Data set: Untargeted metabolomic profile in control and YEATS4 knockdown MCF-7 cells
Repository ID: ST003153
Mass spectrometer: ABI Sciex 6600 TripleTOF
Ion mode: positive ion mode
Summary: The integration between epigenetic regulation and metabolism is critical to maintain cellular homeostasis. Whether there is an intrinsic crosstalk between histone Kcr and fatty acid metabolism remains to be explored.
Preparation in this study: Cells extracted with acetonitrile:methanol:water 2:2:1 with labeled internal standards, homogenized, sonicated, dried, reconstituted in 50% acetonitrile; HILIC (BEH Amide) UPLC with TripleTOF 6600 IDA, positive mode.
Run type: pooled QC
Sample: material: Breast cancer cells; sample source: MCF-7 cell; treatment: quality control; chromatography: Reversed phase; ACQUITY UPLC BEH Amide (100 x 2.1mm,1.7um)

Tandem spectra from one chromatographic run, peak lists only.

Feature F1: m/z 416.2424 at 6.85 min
[416.2405 100]
[70.0666 18]
[255.1529 17]
[126.0597 11]
[399.2205 8]
[312.1693 8]
[175.1261 7]
[272.1814 6]
[212.1527 4]
[381.2045 4]
[84.0456 3]
[115.0920 3]
[129.0628 3]
[158.0943 3]
[245.1267 3]
[382.1820 3]
[386.2369 3]
[43.0572 2]
[71.0867 2]
[74.0254 2]
[101.0703 2]
[120.0672 2]

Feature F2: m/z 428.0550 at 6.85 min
[136.0653 100]
[348.0887 17]
[416.2491 12]
[97.0311 6]

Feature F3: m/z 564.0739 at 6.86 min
[450.0367 100]
[296.9642 64]
[250.1047 55]
[314.9790 22]
[200.9380 20]
[136.0637 14]
[546.0640 12]
[564.0655 9]
[97.0353 6]
[133.0883 6]
[204.1040 6]
[205.1010 6]
[216.9883 6]
[222.1109 6]
[254.0742 6]
[352.0539 6]
[385.1715 6]
[392.9944 6]
[410.9872 6]
[429.0044 6]

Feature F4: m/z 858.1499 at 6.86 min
[564.0755 100]
[450.0337 42]
[686.1186 25]
[546.0607 18]
[736.1009 8]
[314.9790 7]
[250.1069 5]
[296.9593 5]
[718.0745 5]

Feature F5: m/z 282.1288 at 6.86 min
[74.0641 100]
[120.0703 29]
[102.0603 23]
[56.0513 17]
[69.0364 17]
[85.0276 17]
[97.0325 12]
[98.0638 12]
[99.0838 12]
[132.0721 12]
[144.0765 12]
[156.0688 12]
[246.1068 12]
[58.9616 6]
[81.0325 6]
[82.0299 6]
[91.0436 6]
[92.9523 6]
[106.0672 6]
[112.0398 6]
[115.0422 6]
[116.0756 6]

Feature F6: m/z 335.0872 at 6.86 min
[98.9873 100]
[109.0286 19]
[81.0362 11]
[173.0271 9]
[261.0501 7]
[127.0415 5]
[123.0577 4]

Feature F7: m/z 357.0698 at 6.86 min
[98.9859 100]
[177.0001 33]
[265.0206 21]
[357.0712 21]
[203.0572 13]
[109.0301 8]
[115.0377 8]
[195.0158 8]
[261.0479 8]
[70.0643 4]
[80.9755 4]
[125.0692 4]
[127.0447 4]
[133.0981 4]
[136.0686 4]
[142.0409 4]
[163.0736 4]
[173.0234 4]
[184.1116 4]
[212.1199 4]
[213.1364 4]
[240.1988 4]

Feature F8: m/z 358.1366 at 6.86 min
[123.0546 100]
[243.1044 86]
[358.1369 83]
[143.0376 47]
[341.1049 20]
[194.0984 13]
[225.0971 13]
[238.0842 13]
[313.1235 13]
[58.0704 7]
[84.0456 7]
[85.0328 7]
[110.0760 7]
[136.0669 7]
[155.0591 7]
[165.0754 7]
[168.0754 7]
[176.9983 7]
[184.0524 7]
[185.0529 7]
[195.0099 7]
[204.0658 7]

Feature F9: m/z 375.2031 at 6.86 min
[102.0575 100]
[375.2027 67]
[129.1075 63]
[147.1187 59]
[130.0898 58]
[84.0816 52]
[100.0458 19]
[240.1400 19]
[258.1540 19]
[70.0678 12]
[123.0639 12]
[260.0973 12]
[276.1582 12]
[330.1654 12]
[339.1842 12]
[357.2093 12]
[138.9343 6]
[141.0678 6]
[150.0669 6]
[152.0741 6]
[157.0887 6]
[158.0908 6]

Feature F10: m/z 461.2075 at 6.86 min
[258.1179 100]
[104.1093 97]
[112.0576 14]
[129.1107 14]
[130.0914 9]
[184.0830 9]
[375.1972 9]
[461.2138 9]
[61.9334 5]
[70.0643 5]
[84.0791 5]
[85.0820 5]
[100.0472 5]
[102.0617 5]
[123.0624 5]
[136.0604 5]
[147.1153 5]
[181.0145 5]
[216.1073 5]
[217.1602 5]
[227.1385 5]
[237.1115 5]

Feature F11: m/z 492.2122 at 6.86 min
[133.0511 100]
[115.0407 62]
[145.0532 48]
[97.0311 40]
[163.0664 40]
[295.1119 40]
[127.0415 32]
[223.0670 32]
[241.0774 32]
[73.0312 24]
[85.0341 24]
[258.1201 24]
[259.0874 24]
[61.0298 16]
[461.2621 16]
[69.0364 8]
[91.0423 8]
[104.1093 8]
[156.0828 8]
[157.0412 8]
[177.0338 8]
[179.0290 8]

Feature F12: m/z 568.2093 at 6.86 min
[568.2018 100]
[439.0997 7]
[421.0945 4]
[550.1439 4]
[177.0375 3]
[243.0540 3]
[493.1243 3]
[86.0975 2]
[213.0256 2]
[231.0460 2]
[245.0695 2]
[363.0821 2]
[406.1439 2]
[438.1196 2]
[475.1130 2]
[136.0587 1]
[145.0616 1]
[163.0539 1]
[190.9628 1]
[212.1015 1]
[259.0445 1]
[260.0724 1]

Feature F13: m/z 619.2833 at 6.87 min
[387.1737 100]
[316.1299 62]
[568.2052 40]
[123.0608 15]
[473.2218 15]
[486.2421 15]
[253.1007 10]
[288.1354 10]
[143.1182 5]
[171.1190 5]
[213.0953 5]
[216.7544 5]
[233.1185 5]
[245.0959 5]
[258.1044 5]
[293.0417 5]
[304.1589 5]
[306.6911 5]
[348.2984 5]
[401.7714 5]
[407.2237 5]
[412.0763 5]

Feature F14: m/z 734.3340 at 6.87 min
[734.3327 100]
[129.1091 7]
[244.1310 5]
[362.1481 5]
[373.1828 5]
[355.1723 3]
[387.1655 3]
[585.2622 3]
[603.2858 3]
[732.0723 3]
[72.0831 2]
[164.0406 2]
[213.0974 2]
[226.1314 2]
[310.1909 2]
[316.1173 2]
[337.1632 2]
[473.1973 2]
[490.1795 2]
[540.9006 2]
[563.3647 2]
[605.2757 2]

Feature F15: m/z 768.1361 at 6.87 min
[646.0655 100]
[261.1342 67]
[768.1429 57]
[136.0669 47]
[532.0435 42]
[628.0534 38]
[428.0559 32]
[734.3365 21]
[341.1126 10]
[508.0311 8]
[232.0961 6]
[250.1069 6]
[410.0447 6]
[452.0663 6]
[558.2827 6]
[120.0842 4]
[330.0836 4]
[354.0819 4]
[359.1216 4]
[437.2611 4]
[531.0391 4]
[548.0691 4]

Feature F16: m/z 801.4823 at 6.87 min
[801.4763 100]
[646.0655 6]
[768.1351 4]
[261.1319 3]
[768.4195 3]
[628.0569 2]
[290.6960 1]
[428.0530 1]
[508.0058 1]
[532.0402 1]
[599.0096 1]
[654.4226 1]
[136.0620 1]
[232.0832 1]
[288.7345 1]
[314.1589 1]
[354.0740 1]
[370.2592 1]
[542.2808 1]
[555.3412 1]
[673.3605 1]
[680.0177 1]

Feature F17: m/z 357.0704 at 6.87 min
[357.0712 100]
[176.9964 85]
[195.0138 69]
[203.0672 42]
[265.0275 42]
[283.0435 28]
[97.0325 14]
[115.0452 14]
[185.0510 14]
[218.2405 14]
[260.1268 14]
[294.7475 14]
[301.0370 14]
[311.1545 14]
[339.0522 14]
[213.1138 12]
[216.0412 12]
[218.9636 12]
[222.8676 12]
[225.7807 12]
[226.7997 12]
[228.2030 12]

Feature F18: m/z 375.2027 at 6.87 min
[84.0829 100]
[129.1043 90]
[375.2027 90]
[130.0898 78]
[102.0575 59]
[147.1204 42]
[203.1574 33]
[258.1608 33]
[100.0443 25]
[123.0593 25]
[46.0663 17]
[70.0643 17]
[116.0695 17]
[172.0782 17]
[176.9964 17]
[222.1318 17]
[276.1489 17]
[357.1987 17]
[133.0543 8]
[137.0622 8]
[152.0845 8]
[157.0993 8]

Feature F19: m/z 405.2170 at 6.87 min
[405.2183 100]
[147.1170 84]
[129.1059 70]
[97.0283 64]
[84.0829 61]
[102.0575 55]
[258.1585 53]
[130.0914 47]
[387.2097 33]
[112.0413 27]
[241.0861 20]
[60.0424 13]
[70.0654 13]
[136.0620 13]
[177.0001 13]
[199.0797 13]
[203.1614 13]
[217.0898 13]
[240.1530 13]
[259.1417 13]
[276.1512 13]
[328.1562 13]

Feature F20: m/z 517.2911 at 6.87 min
[517.2875 100]
[314.1813 24]
[129.1075 17]
[136.0669 8]
[227.1173 8]
[250.1113 8]
[256.1393 8]
[267.1205 8]
[369.1918 8]
[387.2042 8]
[473.2462 8]
[70.0666 4]
[76.0229 4]
[84.0430 4]
[97.0325 4]
[100.0640 4]
[123.0608 4]
[130.0546 4]
[147.1238 4]
[155.0381 4]
[186.0809 4]
[187.1080 4]

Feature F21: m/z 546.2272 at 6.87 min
[204.0939 100]
[222.1067 69]
[450.0367 69]
[264.1108 51]
[348.0860 51]
[517.3004 51]
[126.0613 34]
[136.0653 34]
[138.0594 34]
[168.0718 34]
[246.0980 34]
[296.9690 34]
[366.1574 34]
[392.9915 34]
[400.1392 34]
[97.0325 17]
[120.0626 17]
[129.1107 17]
[145.0532 17]
[151.1276 17]
[158.7984 17]
[186.0924 17]

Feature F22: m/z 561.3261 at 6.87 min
[349.2013 100]
[407.2464 99]
[213.1323 30]
[252.1402 30]
[310.1860 30]
[97.0311 22]
[155.0854 22]
[446.2583 15]
[543.0796 15]
[70.0701 7]
[84.0855 7]
[126.0597 7]
[127.0969 7]
[136.0620 7]
[138.0578 7]
[169.0973 7]
[186.0771 7]
[195.1277 7]
[216.9883 7]
[222.1004 7]
[242.1543 7]
[244.1178 7]

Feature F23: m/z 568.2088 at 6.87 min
[568.2052 100]
[421.1003 5]
[177.0357 4]
[439.0997 4]
[407.2606 3]
[550.1570 3]
[213.1343 2]
[231.0503 2]
[245.0761 2]
[306.0835 2]
[475.1130 2]
[493.1274 2]
[561.3185 2]
[97.0325 1]
[100.9517 1]
[136.0702 1]
[197.1155 1]
[215.8595 1]
[233.0391 1]
[243.0540 1]
[257.1682 1]
[258.0457 1]

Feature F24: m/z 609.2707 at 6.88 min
[591.1759 100]
[609.2688 36]
[171.0823 23]
[568.2220 22]
[204.0899 20]
[205.0910 20]
[187.0830 16]
[186.0867 12]
[421.0974 12]
[97.0311 8]
[139.0520 8]
[140.0198 8]
[177.0432 8]
[243.0540 8]
[273.1328 8]
[312.1643 8]
[381.1003 8]
[399.1812 8]
[417.2016 8]
[465.2246 8]
[468.2091 8]
[486.2204 8]

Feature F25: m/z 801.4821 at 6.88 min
[801.4842 100]
[646.0619 5]
[768.1546 4]
[261.1387 4]
[532.0208 4]
[628.0499 3]
[768.4039 2]
[428.0530 1]
[654.4442 1]
[784.4514 1]
[97.1183 1]
[125.1320 1]
[136.0636 1]
[180.1628 1]
[184.0906 1]
[243.1153 1]
[270.2603 1]
[272.9725 1]
[314.1489 1]
[347.4308 1]
[359.1136 1]
[370.4106 1]

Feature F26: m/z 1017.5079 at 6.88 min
[801.4723 100]
[664.1330 36]
[355.7870 10]
[542.0811 10]
[564.0755 10]
[686.1186 10]
[768.9572 10]
[835.5907 10]
[213.7914 5]
[217.8068 5]
[220.2277 5]
[258.1292 5]
[490.8892 5]
[524.0797 5]
[547.9408 5]
[554.0106 5]
[616.1357 5]
[654.4118 5]
[665.1439 5]
[687.1386 5]
[768.1157 5]
[789.3794 5]

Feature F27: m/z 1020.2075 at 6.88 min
[686.1370 100]
[564.0855 67]
[898.1649 54]
[1017.5267 54]
[664.1366 41]
[447.1197 27]
[673.1599 27]
[1018.0826 27]
[52.0523 14]
[148.8436 14]
[166.0827 14]
[261.2841 14]
[286.8486 14]
[346.7344 14]
[348.0965 14]
[394.3746 14]
[517.0894 14]
[524.0635 14]
[544.5740 14]
[546.0508 14]
[565.0873 14]
[591.5040 14]

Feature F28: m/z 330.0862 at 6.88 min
[330.0865 100]
[285.0641 72]
[201.0358 66]
[313.0591 66]
[136.0670 40]
[144.0108 26]
[152.0396 26]
[237.0403 26]
[255.0543 26]
[256.0405 26]
[278.0815 26]
[312.0826 26]
[45.0023 13]
[98.0750 13]
[98.9901 13]
[110.0583 13]
[130.0547 13]
[148.0647 13]
[150.0808 13]
[163.0522 13]
[167.0495 13]
[184.0145 13]

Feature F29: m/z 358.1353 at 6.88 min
[123.0547 100]
[358.1319 62]
[143.0326 47]
[243.1068 36]
[110.0760 12]
[147.0574 12]
[194.0946 12]
[210.0680 12]
[225.0972 12]
[244.1729 12]
[271.1299 12]
[313.1237 12]
[314.1467 12]
[341.1155 12]
[70.0667 6]
[83.0437 6]
[98.9874 6]
[115.0875 6]
[129.0709 6]
[136.0424 6]
[173.1640 6]
[176.9965 6]

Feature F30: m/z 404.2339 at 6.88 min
[129.1076 100]
[404.2318 85]
[84.0830 46]
[147.1137 46]
[240.1119 37]
[258.1565 37]
[101.0746 27]
[112.0399 27]
[198.0995 18]
[239.1525 18]
[257.1707 18]
[310.1566 18]
[386.2261 18]
[387.2017 18]
[55.9209 9]
[70.0725 9]
[72.0116 9]
[97.0423 9]
[102.0604 9]
[104.0979 9]
[123.0547 9]
[130.0979 9]

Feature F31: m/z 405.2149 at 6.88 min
[147.1171 100]
[102.0561 73]
[405.2101 71]
[84.0804 68]
[129.1044 66]
[258.1565 60]
[130.0883 40]
[387.1989 27]
[240.1423 17]
[276.1654 17]
[97.0312 16]
[199.0758 12]
[213.0914 11]
[241.0863 10]
[369.2002 10]
[112.0443 8]
[195.1239 8]
[60.0457 6]
[282.1554 6]
[327.1846 6]
[363.2002 6]
[70.0714 4]

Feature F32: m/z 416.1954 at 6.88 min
[255.1530 100]
[70.0678 90]
[399.2124 36]
[155.0907 22]
[175.1262 22]
[212.1467 22]
[381.2185 22]
[405.2073 22]
[112.0905 16]
[115.0890 16]
[127.0875 16]
[129.1124 16]
[140.0831 16]
[147.1205 16]
[245.0873 16]
[258.1588 16]
[312.1844 16]
[329.2291 16]
[363.1895 16]
[71.0867 11]
[84.0843 11]
[102.0590 11]

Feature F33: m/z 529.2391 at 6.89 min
[180.0912 100]
[123.0594 26]
[97.0298 17]
[416.2380 17]
[182.0599 14]
[136.0605 5]
[255.1553 5]
[354.1986 5]

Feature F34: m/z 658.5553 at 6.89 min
[504.3005 100]
[70.0667 67]
[86.1001 67]
[97.0284 67]
[180.0950 67]
[146.1114 33]
[182.0561 33]
[213.1365 33]
[234.0939 33]
[268.8784 33]
[342.0766 33]
[349.1831 33]
[352.6609 33]
[398.8923 33]
[405.8242 33]
[407.2268 33]
[494.0676 33]
[496.2316 33]
[497.0773 33]
[529.3179 33]
[530.4955 33]
[628.8536 33]

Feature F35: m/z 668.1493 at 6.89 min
[546.1038 100]
[136.0638 95]
[428.0621 83]
[528.0835 83]
[550.0784 66]
[97.0326 50]
[123.0562 50]
[430.0707 50]
[432.0665 50]
[526.0734 50]
[568.0649 50]
[45.0287 33]
[82.0503 33]
[137.0672 33]
[232.0920 33]
[233.0908 33]
[234.0939 33]
[429.0513 33]
[431.0681 33]
[452.0905 33]
[464.9825 33]
[524.0929 33]

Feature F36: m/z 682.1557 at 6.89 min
[665.1335 100]
[348.0863 34]
[318.0495 25]
[530.0716 25]
[97.0340 17]
[232.0941 17]
[551.0775 17]
[123.0578 8]
[136.0736 8]
[149.1920 8]
[250.1071 8]
[292.0612 8]
[295.1363 8]
[335.0585 8]
[416.0229 8]
[423.9345 8]
[428.0621 8]
[430.0387 8]
[431.0476 8]
[451.9262 8]
[456.2326 8]
[464.9673 8]

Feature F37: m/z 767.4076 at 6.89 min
[645.0876 100]
[767.4114 48]
[261.1389 39]
[627.0576 29]
[136.0736 19]
[530.0587 19]
[531.0460 19]
[628.0645 19]
[646.0839 19]
[665.1226 19]
[121.9379 10]
[201.1314 10]
[232.1027 10]
[233.1187 10]
[290.1382 10]
[345.2942 10]
[353.0912 10]
[353.4319 10]
[354.0901 10]
[374.3459 10]
[416.0459 10]
[429.3948 10]

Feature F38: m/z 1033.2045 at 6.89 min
[686.1227 100]
[564.0726 43]
[1033.2150 28]
[911.1551 24]
[645.0804 11]
[767.4309 11]
[767.9099 11]
[627.0470 8]
[743.9847 8]
[767.6411 8]
[893.1478 8]

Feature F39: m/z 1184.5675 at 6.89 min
[1184.5585 100]
[686.1265 38]
[564.0759 23]
[1033.1924 15]
[179.9027 8]
[336.1501 8]
[362.2233 8]
[484.2642 8]
[664.1443 8]
[665.1371 8]
[911.1423 8]
[1033.5583 8]
[1049.7830 8]
[797.5468 7]
[797.7889 7]
[799.3616 7]
[800.0491 7]
[804.3640 7]
[805.5283 7]
[815.3984 7]
[815.6553 7]
[817.7076 7]

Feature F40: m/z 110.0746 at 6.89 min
[83.0642 100]
[56.0503 75]
[66.0349 43]
[93.0472 40]
[81.0464 31]
[82.0567 25]
[67.0415 12]
[69.0469 12]
[110.0775 12]
[49.0609 6]
[74.0714 6]
[83.9130 6]
[42.0342 5]
[43.0415 5]
[44.0179 5]
[45.9177 5]
[47.0435 5]
[54.0122 5]
[56.9005 5]
[60.0544 5]
[64.9952 5]
[67.9907 5]

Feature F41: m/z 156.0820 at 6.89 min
[110.0746 100]
[83.0616 67]
[93.0472 46]
[82.0541 23]
[56.0513 13]
[95.0630 10]
[81.0464 9]
[68.0509 7]

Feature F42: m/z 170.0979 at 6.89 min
[124.0905 100]
[83.0629 85]
[96.0714 66]
[110.0746 39]
[95.0630 24]
[109.0786 24]
[97.0783 23]
[68.0533 15]
[93.0472 14]
[81.0477 12]
[56.0492 11]
[82.0579 6]
[125.0756 6]
[41.0388 4]

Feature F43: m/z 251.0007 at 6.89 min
[158.9544 100]
[223.9832 65]
[196.9756 37]
[130.0547 28]
[84.0456 19]
[83.0629 11]
[98.0611 11]
[124.0905 11]
[70.0678 8]
[85.0341 8]
[86.0597 8]
[95.0658 8]
[109.0771 8]
[116.0757 8]
[152.0777 8]
[176.9685 8]
[188.0975 8]

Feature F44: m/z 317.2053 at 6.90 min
[147.0830 100]
[70.0667 37]
[317.2080 37]
[115.0905 28]
[230.1222 28]
[46.0683 19]
[88.0792 19]
[112.0919 19]
[140.0848 19]
[172.1189 19]
[173.0993 19]
[176.9666 19]
[197.1077 19]
[229.1404 19]
[260.1837 19]
[269.1365 19]
[72.0832 9]
[84.0843 9]
[91.0584 9]
[99.0573 9]
[100.0782 9]
[104.0649 9]

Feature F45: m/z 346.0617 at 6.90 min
[98.9859 100]
[136.0654 77]
[137.0738 62]
[328.1615 46]
[70.0643 31]
[115.0920 31]
[123.0625 31]
[141.0428 31]
[149.0702 31]
[174.1011 31]
[181.0581 31]
[184.0793 31]
[191.0795 31]
[126.0630 15]
[128.0749 15]
[129.1028 15]
[130.1092 15]
[144.1087 15]
[148.0561 15]
[153.0637 15]
[154.0459 15]
[163.0845 15]

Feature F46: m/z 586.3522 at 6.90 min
[586.3511 100]
[285.1709 9]
[302.1844 9]
[70.0667 6]
[272.1352 6]
[472.3023 6]
[568.3464 6]
[50.0164 3]
[72.0832 3]
[86.0923 3]
[110.8959 3]
[116.0711 3]
[136.0588 3]
[151.0603 3]
[175.9585 3]
[197.1334 3]
[206.0926 3]
[222.9181 3]
[247.1068 3]
[256.9633 3]
[268.1530 3]
[274.9709 3]

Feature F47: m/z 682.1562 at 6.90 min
[428.0534 100]
[524.0768 86]
[542.0914 32]
[136.0670 27]
[232.0920 24]
[664.1479 5]
[348.0784 5]
[665.1190 4]

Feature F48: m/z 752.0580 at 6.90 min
[562.0217 100]
[580.0317 35]
[636.0707 35]
[638.0146 35]
[734.0591 35]
[348.0941 23]
[465.9922 23]
[530.0587 23]
[540.0450 23]
[665.1443 23]
[148.0612 12]
[158.9013 12]
[232.0920 12]
[250.0871 12]
[317.1704 12]
[332.3936 12]
[386.9501 12]
[432.0753 12]
[461.2262 12]
[484.9479 12]
[524.0671 12]
[553.2174 12]

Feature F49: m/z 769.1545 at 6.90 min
[629.0546 100]
[647.0594 100]
[533.0363 86]
[561.0593 69]
[261.1412 46]
[262.1414 37]
[646.0696 37]
[97.0312 28]
[136.0654 28]
[428.0563 28]
[232.0963 18]
[342.0922 18]
[429.0658 18]
[532.0439 18]
[543.0636 18]
[561.5754 18]
[628.0751 18]
[734.0477 18]
[739.9843 18]
[752.4225 18]
[275.1924 9]
[292.9048 9]

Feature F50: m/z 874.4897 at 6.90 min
[874.4973 100]
[752.0564 4]
[647.0773 3]
[244.1729 2]
[716.0352 2]
[735.0760 2]
[769.4918 2]
[871.7980 2]
[100.8670 1]
[103.9145 1]
[129.1092 1]
[204.0961 1]
[261.1344 1]
[293.1189 1]
[349.0518 1]
[357.2600 1]
[366.1443 1]
[408.1292 1]
[428.0388 1]
[429.0367 1]
[456.2897 1]
[502.9664 1]

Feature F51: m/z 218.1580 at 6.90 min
[84.0843 100]
[85.0342 14]
[130.0916 14]
[44.0477 10]
[145.0838 10]
[56.0503 7]
[128.0750 7]
[129.1092 7]
[173.0846 7]

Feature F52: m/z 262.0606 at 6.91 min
[184.9766 100]
[70.0655 67]
[86.0989 44]
[84.0830 25]
[130.0547 25]
[112.0890 15]
[60.0577 10]
[85.0873 10]
[88.0423 10]
[90.0554 10]
[99.0112 10]
[100.0796 10]
[115.0891 10]
[116.0757 10]
[139.0969 10]
[142.0310 10]
[158.9598 10]
[166.9606 10]
[175.1207 10]
[182.0960 10]
[74.0255 5]
[81.0718 5]

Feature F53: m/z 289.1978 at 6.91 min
[84.0843 100]
[186.0332 100]
[115.0891 75]
[130.0932 75]
[140.0216 75]
[158.0327 75]
[243.0587 75]
[70.0690 50]
[111.0780 50]
[112.0250 50]
[122.0714 50]
[124.0889 50]
[129.1092 50]
[147.1188 50]
[150.0740 50]
[196.0753 50]
[41.9031 25]
[44.0515 25]
[57.0501 25]
[60.0588 25]
[72.0784 25]
[80.0475 25]

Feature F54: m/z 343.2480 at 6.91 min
[72.0820 100]
[97.0298 92]
[98.0333 59]
[123.0610 17]
[70.0643 11]
[113.0388 8]
[175.1225 8]
[343.2474 8]
[86.1015 5]
[114.0421 5]
[200.9382 5]
[240.2405 5]
[255.1531 5]
[337.6567 5]

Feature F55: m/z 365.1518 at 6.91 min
[216.0931 100]
[97.0312 37]
[136.0589 27]
[172.0710 27]
[72.0808 18]
[76.0242 18]
[84.0457 18]
[86.0650 18]
[98.0375 18]
[114.0616 18]
[123.0594 18]
[130.0579 18]
[132.0690 18]
[137.0739 18]
[142.0561 18]
[154.0564 18]
[160.0656 18]
[170.0876 18]
[228.0780 18]
[264.0974 18]
[68.0533 9]
[70.0643 9]

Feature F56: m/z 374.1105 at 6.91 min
[136.0671 100]
[70.0690 75]
[123.0625 75]
[113.0747 50]
[116.0727 50]
[141.0379 50]
[181.1055 50]
[218.1245 50]
[269.1343 50]
[46.0616 25]
[56.0514 25]
[71.0643 25]
[84.0495 25]
[97.0395 25]
[124.0717 25]
[130.0547 25]
[132.0755 25]
[148.0596 25]
[158.0981 25]
[172.1042 25]
[175.1132 25]
[179.0442 25]

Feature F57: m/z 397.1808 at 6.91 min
[100.0782 100]
[250.1072 6]
[136.0671 6]
[203.1075 4]
[300.1675 4]

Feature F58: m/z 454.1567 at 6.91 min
[181.0488 100]
[325.1086 29]
[454.1549 29]
[97.0312 22]
[100.0768 22]
[145.0669 22]
[106.9070 15]
[136.0687 15]
[137.0623 15]
[149.0719 15]
[203.0575 15]
[397.2802 15]
[436.2571 15]
[71.0702 7]
[84.0856 7]
[110.0702 7]
[128.9544 7]
[169.0993 7]
[179.0480 7]
[183.0873 7]
[204.0741 7]
[211.0776 7]

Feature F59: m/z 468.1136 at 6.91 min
[136.0654 100]
[348.0838 17]
[97.0340 8]
[181.0469 6]
[335.0818 6]
[386.0302 6]
[408.0243 6]

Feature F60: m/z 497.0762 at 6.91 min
[97.0312 100]
[325.0529 18]
[136.0622 11]
[113.0403 7]
[213.0279 7]
[227.0752 7]
